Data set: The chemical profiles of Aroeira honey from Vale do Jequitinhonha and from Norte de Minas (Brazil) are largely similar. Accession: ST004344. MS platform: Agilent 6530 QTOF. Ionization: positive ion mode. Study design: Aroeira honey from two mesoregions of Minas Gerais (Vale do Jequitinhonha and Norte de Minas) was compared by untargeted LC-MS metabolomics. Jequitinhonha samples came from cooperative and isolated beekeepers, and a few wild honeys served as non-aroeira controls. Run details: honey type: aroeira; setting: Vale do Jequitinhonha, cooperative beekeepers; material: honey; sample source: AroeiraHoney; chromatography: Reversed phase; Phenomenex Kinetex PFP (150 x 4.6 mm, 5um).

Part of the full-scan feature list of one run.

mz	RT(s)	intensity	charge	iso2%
389.178	441	2.2e3	-	-
142.086	441	1.6e3	-	-
119.087	441	1.1e3	-	-
263.126	442	3.6e3	-	-
153.091	442	2.7e3	-	-
123.059	442	1.6e3	-	-
137.062	442	1.3e3	-	-
108.080	442	1.2e3	-	-
351.076	442	1.2e3	-	-
185.109	442	1.4e3	-	-
309.122	442	1.2e3	-	-
233.135	442	1.1e3	-	-
222.112	443	1.5e3	-	-
123.098	443	1.4e3	-	-
135.082	443	1.2e3	-	-
128.143	443	2.9e3	-	-
166.962	443	1.3e3	-	-
122.969	443	1.3e3	-	-
247.108	444	2.1e3	-	-
258.170	444	2.1e3	-	-
222.115	444	1.5e3	-	-
185.112	444	2.0e3	-	-
308.115	444	1.3e3	-	-
316.131	445	1.6e3	-	-
145.077	445	3.2e3	-	-
334.140	445	1.8e3	-	-
136.060	445	1.1e3	-	-
190.086	446	4.5e3	-	-
305.113	446	1.4e3	-	-
203.053	446	5.0e3	-	-
135.055	446	3.4e3	-	-
127.039	446	1.1e3	-	-
149.059	447	2.6e3	-	-
138.964	447	1.5e3	-	-
130.087	447	1.4e3	-	-
124.039	447	1.1e3	-	-
154.050	448	3.4e3	-	-
140.957	448	1.5e3	-	-
234.146	448	1.4e3	-	-
253.108	448	1.2e3	-	-
159.066	448	4.1e3	-	-
417.164	448	1.7e3	-	-
374.181	448	1.7e3	-	-
152.981	448	1.5e3	-	-
166.958	448	1.4e3	-	-
105.034	448	1.4e3	-	-
303.143	448	1.3e3	-	-
319.163	449	1.8e3	-	-
177.111	449	1.8e3	-	-
222.112	449	2.0e3	-	-
211.097	449	1.1e3	-	-
179.070	450	3.7e3	-	-
151.076	450	1.3e3	-	-
110.068	450	1.2e3	-	-
126.967	450	1.2e3	-	-
382.148	450	1.7e3	-	-
119.049	450	1.6e3	-	-
207.033	450	1.2e3	-	-
124.962	450	1.2e3	-	-
264.123	451	1.4e3	-	-
322.129	451	2.7e3	-	-
123.100	451	1.1e3	-	-
154.975	451	1.1e3	-	-
365.098	452	1.5e3	-	-
337.090	452	1.3e3	-	-
146.060	452	5.0e3	-	-
189.077	452	2.6e3	-	-
308.112	452	2.2e3	-	-
238.144	453	1.3e3	-	-
441.805	453	1.1e3	-	-
314.131	453	1.1e3	-	-
310.094	453	2.9e3	-	-
289.119	453	1.3e3	-	-
166.959	453	1.2e3	-	-
333.202	453	1.1e3	-	-
322.201	454	4.7e3	1	-
100.957	454	1.8e3	-	-
222.114	454	1.2e3	-	-
137.060	455	3.0e3	-	-
545.127	455	2.2e3	-	-
281.101	455	2.2e3	-	-
502.192	455	2.1e3	-	-
165.055	455	2.0e3	-	-
365.140	455	1.4e3	-	-
351.080	455	1.2e3	-	-
292.117	455	1.2e3	-	-
591.122	455	1.2e3	-	-
313.129	455	3.5e3	-	-
391.197	455	1.6e3	-	-
501.154	455	1.2e3	-	-
109.065	456	1.8e3	-	-
138.063	456	1.2e3	-	-
164.071	456	1.1e3	-	-
389.179	456	1.1e3	-	-
109.068	457	1.7e3	-	-
185.111	457	1.7e3	-	-
203.083	458	1.2e3	-	-
329.174	458	1.1e3	-	-
202.087	458	2.5e3	-	-
124.039	458	1.1e3	-	-
